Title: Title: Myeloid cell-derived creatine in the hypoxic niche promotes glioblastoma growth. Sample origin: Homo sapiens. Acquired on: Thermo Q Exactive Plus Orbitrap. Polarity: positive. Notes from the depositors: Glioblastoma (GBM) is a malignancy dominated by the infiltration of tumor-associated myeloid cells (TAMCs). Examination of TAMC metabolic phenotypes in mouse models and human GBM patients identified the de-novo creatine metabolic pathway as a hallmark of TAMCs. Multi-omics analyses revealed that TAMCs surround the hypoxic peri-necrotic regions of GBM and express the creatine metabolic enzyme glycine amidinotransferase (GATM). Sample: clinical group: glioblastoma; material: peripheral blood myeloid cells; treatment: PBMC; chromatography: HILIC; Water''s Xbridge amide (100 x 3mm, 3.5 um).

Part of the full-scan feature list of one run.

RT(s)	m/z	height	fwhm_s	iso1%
686	242.053	2.9e4	49	-
686	104.107	2.4e4	46	-
686	83.068	1.9e4	12	-
686	409.183	1.6e4	18	-
688	247.167	7.5e4	61	-
688	117.102	3.7e4	55	-
688	376.034	3.2e4	32	-
688	152.071	2.9e4	30	-
688	79.042	2.5e4	10	-
688	496.887	2.5e4	26	-
688	153.064	2.1e4	36	-
688	165.102	2.0e4	16	-
688	80.037	1.6e4	18	-
688	215.157	1.5e4	14	-
690	379.992	1.4e5	55	-
690	83.058	5.7e4	10	-
690	202.886	5.2e4	53	-
690	381.992	4.5e4	46	-
690	412.970	4.1e4	36	-
690	308.850	3.2e4	26	-
690	504.957	2.3e4	16	-
690	124.076	2.2e4	42	-
690	142.123	2.1e4	24	-
690	310.087	1.9e4	12	-
692	361.008	4.9e4	36	-
692	456.934	3.4e4	28	-
692	756.972	2.8e4	22	-
692	537.010	2.8e4	28	-
692	732.993	2.2e4	28	-
692	167.090	1.9e4	8	-
692	416.045	1.8e4	16	-
694	127.123	6.7e4	20	-
694	159.157	3.5e4	48	-
694	82.042	3.2e4	59	-
694	208.162	2.8e4	40	-
694	458.931	2.4e4	20	-
694	182.092	1.9e4	26	-
694	125.107	1.8e4	16	-
694	396.980	1.8e4	12	-
694	461.984	1.8e4	10	-
